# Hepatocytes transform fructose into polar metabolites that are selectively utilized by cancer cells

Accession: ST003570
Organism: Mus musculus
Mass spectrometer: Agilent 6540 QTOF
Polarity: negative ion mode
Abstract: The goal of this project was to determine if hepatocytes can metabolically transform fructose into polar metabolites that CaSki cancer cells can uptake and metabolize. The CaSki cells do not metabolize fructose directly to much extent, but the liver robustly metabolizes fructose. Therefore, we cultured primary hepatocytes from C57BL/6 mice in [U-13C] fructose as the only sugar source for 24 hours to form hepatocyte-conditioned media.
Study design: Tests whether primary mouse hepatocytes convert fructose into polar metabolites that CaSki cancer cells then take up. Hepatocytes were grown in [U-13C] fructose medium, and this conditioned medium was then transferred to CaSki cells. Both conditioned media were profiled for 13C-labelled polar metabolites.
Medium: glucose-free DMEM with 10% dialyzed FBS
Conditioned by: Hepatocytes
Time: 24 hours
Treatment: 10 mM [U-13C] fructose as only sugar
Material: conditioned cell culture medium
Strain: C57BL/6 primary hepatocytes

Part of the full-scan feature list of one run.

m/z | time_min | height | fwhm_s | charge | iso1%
281.252 | 1.11 | 1.8e4 | 7 | 1 | 19
309.178 | 1.11 | 9.7e3 | 9 | 1 | 21
279.235 | 1.11 | 6.9e3 | 5 | - | -
241.220 | 1.11 | 6.4e3 | 8 | - | -
269.249 | 1.11 | 5.4e3 | 10 | - | -
277.151 | 1.11 | 4.9e3 | 8 | - | -
311.296 | 1.11 | 4.0e3 | 9 | - | -
297.249 | 1.11 | 3.6e3 | 8 | - | -
293.180 | 1.13 | 2.8e5 | 6 | 1 | 20
227.205 | 1.13 | 1.3e4 | 7 | 1 | 18
199.173 | 1.13 | 7.5e3 | 6 | 1 | 17
482.182 | 1.13 | 6.2e3 | 9 | - | -
239.133 | 1.13 | 5.8e3 | 7 | - | -
209.088 | 1.13 | 4.6e3 | 6 | - | -
347.112 | 1.13 | 4.5e3 | 5 | - | -
253.220 | 1.13 | 4.4e3 | 8 | - | -
483.182 | 1.13 | 3.5e3 | 8 | - | -
353.054 | 1.13 | 2.7e3 | 5 | - | -
356.175 | 1.13 | 2.6e3 | 8 | - | -
185.155 | 1.13 | 2.2e3 | 9 | - | -
60.993 | 1.15 | 1.6e4 | 6 | - | -
697.299 | 1.15 | 1.2e4 | 6 | 1 | 47
712.302 | 1.15 | 9.7e3 | 6 | 1 | 38
740.333 | 1.15 | 9.6e3 | 6 | 1 | 39
684.270 | 1.15 | 5.8e3 | 5 | - | -
377.166 | 1.15 | 5.5e3 | 7 | 1 | 34
320.107 | 1.15 | 2.8e3 | 10 | 2 | 31
646.624 | 1.15 | 2.5e3 | 6 | - | -
766.547 | 1.15 | 2.4e3 | 7 | 1 | 53
655.430 | 1.15 | 2.3e3 | 8 | - | -
313.174 | 1.15 | 2.3e3 | 11 | - | -
171.141 | 1.16 | 9.6e3 | 5 | 1 | 11
768.365 | 1.16 | 4.8e3 | 6 | 1 | 41
498.176 | 1.16 | 4.2e3 | 8 | 1 | 40
894.595 | 1.16 | 3.7e3 | 8 | 1 | 58
271.226 | 1.16 | 2.6e3 | 7 | - | -
157.126 | 1.18 | 6.2e4 | 5 | 1 | 11
365.125 | 1.18 | 1.2e4 | 4 | - | -
870.596 | 1.18 | 7.5e3 | 7 | - | -
848.616 | 1.18 | 6.1e3 | 8 | 1 | 53
299.260 | 1.18 | 6.0e3 | 10 | 1 | 28
818.564 | 1.18 | 3.9e3 | 7 | - | -
868.581 | 1.18 | 3.8e3 | 8 | 1 | 68
866.566 | 1.18 | 3.8e3 | 6 | 1 | 49
894.601 | 1.18 | 3.5e3 | 9 | 1 | 61
896.612 | 1.18 | 2.9e3 | 8 | 1 | 66
844.582 | 1.18 | 2.5e3 | 9 | - | -
223.070 | 1.18 | 2.4e3 | 7 | - | -
820.581 | 1.20 | 1.1e4 | 8 | 1 | 54
225.084 | 1.20 | 7.9e3 | 7 | - | -
846.596 | 1.20 | 5.1e3 | 9 | - | -
842.566 | 1.20 | 4.7e3 | 8 | 1 | 49
872.614 | 1.20 | 3.5e3 | 7 | - | -
333.096 | 1.21 | 2.0e5 | 5 | 1 | 20
192.052 | 1.21 | 4.8e4 | 5 | 1 | 13
280.269 | 1.21 | 2.5e4 | 8 | - | -
289.106 | 1.21 | 1.8e4 | 5 | 1 | 13
243.995 | 1.21 | 1.6e4 | 6 | - | -
417.079 | 1.21 | 1.2e4 | 7 | 1 | 23
667.198 | 1.21 | 7.4e3 | 7 | 1 | 38
873.670 | 1.21 | 3.9e3 | 8 | 1 | 54
395.070 | 1.21 | 3.6e3 | 7 | - | -
355.077 | 1.21 | 3.4e3 | 9 | 1 | 29
205.163 | 1.23 | 1.4e4 | 9 | 1 | 20
641.218 | 1.23 | 1.1e4 | 6 | 1 | 35
143.110 | 1.23 | 8.2e3 | 8 | 1 | 14
278.253 | 1.23 | 4.5e3 | 9 | - | -
201.025 | 1.23 | 3.7e3 | 8 | - | -
355.074 | 1.23 | 3.6e3 | 11 | 1 | 27
355.171 | 1.23 | 3.1e3 | 9 | 1 | 31
239.067 | 1.23 | 2.7e3 | 6 | - | -
461.044 | 1.23 | 2.3e3 | 5 | - | -
307.117 | 1.25 | 4.1e5 | 6 | 1 | 17
615.239 | 1.25 | 2.5e4 | 4 | 1 | 37
351.038 | 1.25 | 1.4e4 | 6 | 1 | 24
385.175 | 1.25 | 1.2e4 | 8 | 1 | 22
763.571 | 1.25 | 9.5e3 | 10 | 1 | 51
145.051 | 1.25 | 5.6e3 | 13 | - | -
391.097 | 1.25 | 4.2e3 | 7 | - | -
218.983 | 1.25 | 4.0e3 | 10 | - | -
386.178 | 1.25 | 3.7e3 | 7 | - | -
413.081 | 1.25 | 2.9e3 | 6 | - | -
435.061 | 1.25 | 2.7e3 | 7 | - | -
277.021 | 1.25 | 2.7e3 | 6 | - | -
475.056 | 1.25 | 2.2e3 | 9 | - | -
329.099 | 1.26 | 2.2e4 | 8 | 1 | 21
369.091 | 1.26 | 6.2e3 | 6 | - | -
242.180 | 1.26 | 5.5e3 | 10 | - | -
370.111 | 1.26 | 3.0e3 | 8 | - | -
187.010 | 1.28 | 1.1e4 | 9 | 1 | 12
514.290 | 1.28 | 8.1e3 | 9 | 1 | 40
171.105 | 1.30 | 2.6e3 | 14 | - | -
175.115 | 1.30 | 2.3e3 | 8 | - | -
584.363 | 1.33 | 9.7e3 | 9 | 1 | 40
165.044 | 1.33 | 4.3e3 | 4 | - | -
582.345 | 1.33 | 2.8e3 | 10 | 1 | 57
582.349 | 1.35 | 3.5e3 | 10 | 1 | 46
123.904 | 1.35 | 2.9e3 | 75 | - | -
167.064 | 1.35 | 2.3e3 | 9 | - | -
129.058 | 1.36 | 1.4e5 | 6 | 1 | 7
182.049 | 1.36 | 1.9e4 | 5 | - | -
556.331 | 1.36 | 1.2e4 | 8 | 1 | 32
183.047 | 1.36 | 2.2e3 | 7 | - | -
163.043 | 1.38 | 1.1e5 | 6 | 1 | 11
91.056 | 1.38 | 2.0e4 | 6 | 1 | 6
115.078 | 1.38 | 1.5e4 | 5 | - | -
559.342 | 1.38 | 3.4e3 | 7 | 1 | 35
464.305 | 1.40 | 2.4e3 | 8 | 1 | 50
172.994 | 1.41 | 1.2e4 | 9 | - | -
191.131 | 1.41 | 3.3e3 | 6 | - | -
206.085 | 1.43 | 5.1e4 | 4 | 1 | 13
187.100 | 1.43 | 1.4e4 | 5 | 1 | 13
170.122 | 1.43 | 2.3e3 | 8 | - | -
526.171 | 1.45 | 6.8e4 | 5 | 1 | 31
262.583 | 1.45 | 1.9e4 | 5 | 2 | 33
172.100 | 1.45 | 1.4e4 | 4 | - | -
548.154 | 1.45 | 8.0e3 | 5 | 1 | 32
327.082 | 1.45 | 5.3e3 | 5 | - | -
171.015 | 1.45 | 3.1e3 | 5 | - | -
263.582 | 1.45 | 2.4e3 | 5 | - | -
353.054 | 1.46 | 6.7e5 | 4 | 1 | 20
375.036 | 1.46 | 3.7e4 | 4 | 1 | 24
165.058 | 1.46 | 1.3e4 | 6 | - | -
415.029 | 1.46 | 1.3e4 | 5 | 1 | 24
158.085 | 1.46 | 6.7e3 | 5 | - | -
481.001 | 1.46 | 6.0e3 | 3 | - | -
151.042 | 1.46 | 5.9e3 | 4 | - | -
452.102 | 1.46 | 5.8e3 | 4 | - | -
214.052 | 1.46 | 5.6e3 | 4 | - | -
276.052 | 1.46 | 5.4e3 | 4 | - | -
520.992 | 1.46 | 3.0e3 | 5 | - | -
142.018 | 1.46 | 2.7e3 | 4 | - | -
192.070 | 1.48 | 2.5e5 | 4 | 1 | 11
307.117 | 1.48 | 2.1e5 | 5 | 1 | 17
289.106 | 1.48 | 1.1e5 | 3 | 1 | 18
333.096 | 1.48 | 9.2e4 | 4 | 1 | 19
351.106 | 1.48 | 4.4e4 | 3 | 1 | 22
178.054 | 1.48 | 2.7e4 | 3 | 1 | 11
228.130 | 1.48 | 2.2e4 | 4 | 1 | 26
685.209 | 1.48 | 2.0e4 | 3 | 1 | 40
395.070 | 1.48 | 9.8e3 | 4 | 1 | 22
115.042 | 1.48 | 9.5e3 | 4 | - | -
342.101 | 1.48 | 8.3e3 | 3 | - | -
121.031 | 1.48 | 7.6e3 | 4 | - | -
59.050 | 1.48 | 7.1e3 | 15 | - | -
667.197 | 1.48 | 5.7e3 | 4 | 1 | 42
74.025 | 1.48 | 5.1e3 | 4 | - | -
135.047 | 1.48 | 4.9e3 | 5 | - | -
707.189 | 1.48 | 4.6e3 | 3 | - | -
329.095 | 1.48 | 3.9e3 | 8 | - | -
371.064 | 1.48 | 3.9e3 | 4 | - | -
860.275 | 1.48 | 2.3e3 | 5 | - | -
275.050 | 1.48 | 2.2e3 | 4 | - | -
373.089 | 1.50 | 2.0e4 | 4 | 1 | 22
281.112 | 1.50 | 1.4e4 | 8 | 1 | 16
461.040 | 1.50 | 2.8e3 | 7 | - | -
174.960 | 1.51 | 6.5e3 | 16 | - | -
218.107 | 1.53 | 2.5e4 | 7 | 1 | 11
196.941 | 1.53 | 2.9e3 | 17 | - | -
346.875 | 1.61 | 2.4e3 | 28 | - | -
281.114 | 1.76 | 2.3e3 | 12 | - | -
560.880 | 1.80 | 5.3e3 | 38 | - | -
562.874 | 1.80 | 2.5e3 | 39 | - | -
115.003 | 1.90 | 4.3e3 | 31 | - | -
194.992 | 2.06 | 3.8e3 | 44 | - | -
256.240 | 2.08 | 2.4e3 | 54 | - | -
87.010 | 2.08 | 2.3e3 | 31 | - | -
293.180 | 2.10 | 6.6e3 | 27 | 1 | 23
394.980 | 2.10 | 3.2e3 | 278 | - | -
337.909 | 2.11 | 2.6e4 | 198 | 1 | 5
244.988 | 2.11 | 4.7e3 | 223 | - | -
206.085 | 2.13 | 9.2e3 | 5 | 1 | 13
294.985 | 2.13 | 3.5e3 | 91 | - | -
151.000 | 2.13 | 2.8e3 | 35 | - | -
114.021 | 2.13 | 2.1e3 | 22 | - | -
228.936 | 2.15 | 9.9e3 | 7 | - | -
350.875 | 2.15 | 5.3e3 | 7 | - | -
416.845 | 2.15 | 5.1e3 | 9 | - | -
334.901 | 2.15 | 4.4e3 | 8 | - | -
326.856 | 2.15 | 3.2e3 | 7 | - | -
432.821 | 2.15 | 3.1e3 | 11 | - | -
138.944 | 2.15 | 3.0e3 | 13 | - | -
117.029 | 2.15 | 2.7e3 | 34 | - | -
426.843 | 2.15 | 2.4e3 | 29 | - | -
472.816 | 2.15 | 2.3e3 | 13 | - | -
428.843 | 2.15 | 2.2e3 | 15 | - | -
353.054 | 2.16 | 2.8e5 | 6 | 1 | 20
248.976 | 2.16 | 1.9e5 | 589 | - | -
204.984 | 2.16 | 6.4e4 | 5 | 1 | 9
375.035 | 2.16 | 4.3e4 | 5 | 1 | 22
415.029 | 2.16 | 2.0e4 | 5 | 1 | 24
182.934 | 2.16 | 1.7e4 | 31 | - | -
204.916 | 2.16 | 1.5e4 | 7 | - | -
182.990 | 2.16 | 1.4e4 | 12 | - | -
391.009 | 2.16 | 1.3e4 | 5 | 1 | 23
481.000 | 2.16 | 1.2e4 | 5 | - | -
114.938 | 2.16 | 1.2e4 | 8 | - | -
244.911 | 2.16 | 9.2e3 | 7 | - | -
520.992 | 2.16 | 8.6e3 | 6 | - | -
496.974 | 2.16 | 8.4e3 | 4 | - | -
281.113 | 2.16 | 8.0e3 | 10 | 1 | 15
310.881 | 2.16 | 7.8e3 | 7 | - | -
112.987 | 2.16 | 7.1e3 | 8 | - | -
729.096 | 2.16 | 7.0e3 | 4 | - | -
536.967 | 2.16 | 6.7e3 | 4 | 1 | 24
288.968 | 2.16 | 6.6e3 | 4 | - | -
294.907 | 2.16 | 6.5e3 | 7 | - | -
226.967 | 2.16 | 5.1e3 | 3 | - | -
356.055 | 2.16 | 4.4e3 | 4 | - | -
96.973 | 2.16 | 3.9e3 | 6 | - | -
642.937 | 2.16 | 3.8e3 | 4 | - | -
142.017 | 2.16 | 3.8e3 | 15 | - | -
266.960 | 2.16 | 3.7e3 | 4 | - | -
220.891 | 2.16 | 3.1e3 | 11 | - | -
203.872 | 2.16 | 3.0e3 | 7 | - | -
626.961 | 2.16 | 3.0e3 | 4 | - | -
205.870 | 2.16 | 3.0e3 | 5 | - | -
129.021 | 2.16 | 2.4e3 | 19 | - | -
260.886 | 2.16 | 2.2e3 | 9 | - | -
444.978 | 2.16 | 2.1e3 | 67 | - | -
281.111 | 2.18 | 8.2e3 | 10 | 1 | 15
556.332 | 2.18 | 5.1e3 | 4 | - | -
158.085 | 2.18 | 4.5e3 | 5 | - | -
290.993 | 2.18 | 3.6e3 | 8 | - | -
162.959 | 2.18 | 2.8e3 | 24 | - | -
172.100 | 2.18 | 2.3e3 | 9 | - | -
192.070 | 2.20 | 2.6e5 | 4 | 1 | 12
526.171 | 2.20 | 1.7e5 | 4 | 1 | 31
248.027 | 2.20 | 9.8e4 | 4 | - | -
371.064 | 2.20 | 6.1e4 | 4 | 1 | 22
178.054 | 2.20 | 3.9e4 | 3 | - | -
246.011 | 2.20 | 2.4e4 | 6 | - | -
176.041 | 2.20 | 1.4e4 | 3 | - | -
208.069 | 2.20 | 1.3e4 | 3 | - | -
452.102 | 2.20 | 1.1e4 | 3 | - | -
548.153 | 2.20 | 1.1e4 | 3 | - | -
186.116 | 2.20 | 9.3e3 | 3 | - | -
91.056 | 2.20 | 7.8e3 | 3 | - | -
147.069 | 2.20 | 6.0e3 | 4 | - | -
74.025 | 2.20 | 4.9e3 | 3 | - | -
129.058 | 2.20 | 4.7e3 | 6 | - | -
133.995 | 2.20 | 4.6e3 | 3 | - | -
667.199 | 2.20 | 3.2e3 | 5 | 1 | 45
338.976 | 2.20 | 3.1e3 | 3 | - | -
177.040 | 2.20 | 3.1e3 | 4 | - | -
103.041 | 2.21 | 1.3e5 | 4 | - | -
202.054 | 2.21 | 7.6e4 | 3 | - | -
121.041 | 2.21 | 5.6e4 | 4 | - | -
262.583 | 2.21 | 2.9e4 | 3 | - | -
204.069 | 2.21 | 2.2e4 | 5 | - | -
165.080 | 2.21 | 6.2e3 | 4 | - | -
125.037 | 2.21 | 5.2e3 | 3 | - | -
860.274 | 2.21 | 4.3e3 | 4 | - | -
329.098 | 2.21 | 2.4e3 | 5 | - | -
351.106 | 2.23 | 2.7e4 | 6 | 1 | 20
100.005 | 2.23 | 7.4e3 | 36 | - | -
228.130 | 2.23 | 6.0e3 | 7 | - | -
307.116 | 2.25 | 2.6e4 | 6 | 1 | 20
72.993 | 2.25 | 6.2e3 | 219 | - | -
685.210 | 2.25 | 3.1e3 | 9 | 1 | 48
179.038 | 2.26 | 1.5e5 | 8 | 1 | 10
395.070 | 2.26 | 3.6e3 | 8 | 1 | 26
289.106 | 2.28 | 9.8e4 | 7 | 1 | 17
333.096 | 2.28 | 7.0e4 | 8 | 1 | 19
355.077 | 2.28 | 1.7e4 | 8 | 1 | 20
107.052 | 2.28 | 7.3e3 | 8 | - | -
348.114 | 2.28 | 5.5e3 | 6 | 1 | 27
222.081 | 2.28 | 3.3e3 | 10 | - | -
201.019 | 2.28 | 2.2e3 | 6 | - | -
168.069 | 2.30 | 6.4e4 | 7 | 1 | 10
345.131 | 2.30 | 5.8e4 | 6 | 1 | 17
344.134 | 2.30 | 1.4e4 | 6 | - | -
190.055 | 2.30 | 2.4e3 | 12 | - | -
228.939 | 2.36 | 2.3e3 | 19 | - | -
218.107 | 2.40 | 9.1e4 | 8 | 1 | 11
240.089 | 2.40 | 4.3e3 | 8 | - | -
166.057 | 2.50 | 4.0e3 | 140 | - | -
182.987 | 2.51 | 4.4e3 | 12 | - | -
400.116 | 2.53 | 2.6e3 | 16 | - | -
111.020 | 2.56 | 2.3e3 | 13 | - | -
103.041 | 2.60 | 3.2e4 | 11 | 1 | 6
255.096 | 2.60 | 2.3e3 | 11 | - | -
59.014 | 2.61 | 4.2e3 | 10 | - | -
175.050 | 2.61 | 2.4e3 | 16 | - | -
228.130 | 2.63 | 3.0e4 | 14 | 1 | 21
351.106 | 2.63 | 2.5e4 | 13 | 1 | 22
389.062 | 2.63 | 4.6e3 | 18 | 1 | 22
395.069 | 2.63 | 2.8e3 | 18 | 1 | 26
307.116 | 2.65 | 2.2e5 | 15 | 1 | 18
373.088 | 2.65 | 1.3e4 | 17 | 1 | 24
181.054 | 2.65 | 1.2e4 | 9 | - | -
189.056 | 2.76 | 2.2e4 | 12 | - | -
190.055 | 2.78 | 6.2e4 | 11 | 1 | 12
187.045 | 2.78 | 4.3e4 | 11 | 1 | 21
192.065 | 2.78 | 1.1e4 | 11 | - | -
182.068 | 2.78 | 4.4e3 | 8 | - | -
92.036 | 2.80 | 4.6e5 | 11 | 1 | 0
89.025 | 2.80 | 3.4e4 | 8 | 1 | 11
91.032 | 2.80 | 2.4e4 | 11 | - | -
193.065 | 2.80 | 2.1e4 | 11 | - | -
186.048 | 2.80 | 1.1e4 | 11 | - | -
179.055 | 2.80 | 3.3e3 | 5 | - | -
129.027 | 2.80 | 3.2e3 | 14 | - | -
61.989 | 2.86 | 5.3e4 | 9 | - | -
146.968 | 2.86 | 1.8e4 | 7 | - | -
333.096 | 2.86 | 1.4e4 | 10 | 1 | 25
162.947 | 2.86 | 4.4e3 | 8 | - | -
123.990 | 2.86 | 4.0e3 | 11 | - | -
241.070 | 2.93 | 2.3e3 | 7 | - | -
178.075 | 2.96 | 2.2e3 | 10 | - | -
151.000 | 2.98 | 2.3e3 | 48 | - | -
271.118 | 3.00 | 2.6e3 | 10 | - | -
208.122 | 3.01 | 8.7e3 | 11 | 1 | 10
115.005 | 3.05 | 3.8e3 | 10 | - | -
337.166 | 3.10 | 5.1e3 | 10 | 1 | 21
213.020 | 3.13 | 2.9e3 | 21 | - | -
190.013 | 3.21 | 3.9e3 | 20 | - | -
372.109 | 3.23 | 2.2e4 | 12 | 1 | 21
685.208 | 3.25 | 4.9e3 | 25 | - | -
342.102 | 3.25 | 3.3e3 | 23 | - | -
111.021 | 3.25 | 2.8e3 | 17 | - | -
205.987 | 3.26 | 3.0e3 | 20 | - | -
212.021 | 3.28 | 1.8e4 | 15 | - | -
301.046 | 3.28 | 3.8e3 | 13 | - | -
377.126 | 3.28 | 2.9e3 | 13 | - | -
128.038 | 3.30 | 1.6e6 | 14 | 1 | 6
150.010 | 3.30 | 3.2e4 | 8 | 1 | 8
227.995 | 3.30 | 1.5e4 | 16 | 1 | 12
165.994 | 3.30 | 1.0e4 | 15 | - | -
430.090 | 3.30 | 3.3e3 | 10 | 1 | 24
257.082 | 3.31 | 1.2e5 | 10 | 1 | 14
279.064 | 3.31 | 4.0e4 | 13 | 1 | 14
295.038 | 3.31 | 1.6e4 | 13 | 1 | 14
446.063 | 3.31 | 5.2e3 | 10 | 1 | 18
317.021 | 3.31 | 4.2e3 | 14 | - | -
597.089 | 3.31 | 2.7e3 | 9 | 1 | 30
89.025 | 3.33 | 2.2e3 | 9 | - | -
91.040 | 3.35 | 6.2e3 | 10 | - | -
59.015 | 3.35 | 2.2e3 | 11 | - | -
249.978 | 3.36 | 7.2e3 | 211 | - | -
151.006 | 3.41 | 2.2e3 | 5 | - | -
126.021 | 3.45 | 7.1e3 | 10 | - | -
144.032 | 3.46 | 4.4e4 | 12 | - | -
145.032 | 3.46 | 4.0e3 | 10 | - | -
153.033 | 3.46 | 3.3e3 | 13 | - | -
315.100 | 3.46 | 3.2e3 | 11 | - | -
248.059 | 3.51 | 2.3e3 | 12 | - | -
164.074 | 3.53 | 2.5e5 | 11 | 1 | 11
351.137 | 3.53 | 3.4e3 | 10 | - | -
204.067 | 3.55 | 2.3e3 | 11 | - | -
264.032 | 3.55 | 2.2e3 | 16 | - | -
142.017 | 3.58 | 2.4e3 | 119 | - | -
187.076 | 3.60 | 2.6e3 | 17 | - | -
60.993 | 3.61 | 4.1e4 | 11 | - | -
59.025 | 3.61 | 3.2e4 | 9 | - | -
103.017 | 3.61 | 2.9e4 | 9 | 1 | 4
284.271 | 3.61 | 2.2e3 | 43 | - | -
204.916 | 3.63 | 3.6e3 | 89 | - | -
151.000 | 3.70 | 2.3e3 | 29 | - | -
699.613 | 4.00 | 3.9e3 | 17 | 1 | 50
299.142 | 4.01 | 3.8e3 | 16 | 1 | 17
130.089 | 4.05 | 3.6e5 | 14 | 1 | 7
283.168 | 4.05 | 2.7e3 | 17 | - | -
137.038 | 4.06 | 6.0e3 | 20 | 1 | 13
216.100 | 4.08 | 2.9e3 | 17 | - | -
214.079 | 4.08 | 2.2e3 | 16 | - | -
155.049 | 4.08 | 2.1e3 | 25 | - | -
138.944 | 4.11 | 2.2e3 | 57 | - | -
350.200 | 4.13 | 2.2e3 | 12 | - | -
219.103 | 4.15 | 2.7e3 | 16 | - | -
195.046 | 4.25 | 8.5e3 | 35 | - | -
151.027 | 4.30 | 7.9e3 | 17 | 1 | 14
112.987 | 4.35 | 2.2e3 | 268 | - | -
162.080 | 4.36 | 3.2e3 | 21 | - | -
171.070 | 4.40 | 4.2e3 | 29 | 1 | 15
220.891 | 4.43 | 4.1e3 | 90 | - | -
198.908 | 4.50 | 7.1e3 | 95 | - | -
149.997 | 4.51 | 3.0e4 | 172 | - | -
130.089 | 4.55 | 3.4e5 | 18 | 1 | 7
230.047 | 4.56 | 2.9e3 | 29 | - | -
140.922 | 4.56 | 2.5e3 | 17 | - | -
299.143 | 4.58 | 2.7e3 | 22 | 1 | 29
182.989 | 4.60 | 4.4e3 | 175 | - | -
166.057 | 4.76 | 4.5e3 | 96 | - | -
162.952 | 4.76 | 3.3e3 | 111 | - | -
256.241 | 4.80 | 2.5e3 | 142 | - | -
116.961 | 4.81 | 5.0e4 | 114 | - | -
344.983 | 4.83 | 3.4e3 | 206 | - | -
160.952 | 4.88 | 3.1e4 | 112 | - | -
148.046 | 4.91 | 3.3e3 | 17 | - | -
72.970 | 4.93 | 3.2e3 | 150 | - | -
125.902 | 4.95 | 3.6e3 | 27 | - | -
346.875 | 4.96 | 7.3e3 | 20 | - | -
348.873 | 5.00 | 6.1e3 | 20 | - | -
118.959 | 5.00 | 5.2e3 | 126 | - | -
123.904 | 5.00 | 4.3e3 | 28 | - | -
169.837 | 5.16 | 3.3e3 | 28 | - | -
167.839 | 5.18 | 2.2e3 | 30 | - | -
203.086 | 5.20 | 3.4e4 | 22 | 1 | 13
151.000 | 5.20 | 2.7e3 | 38 | 1 | 17
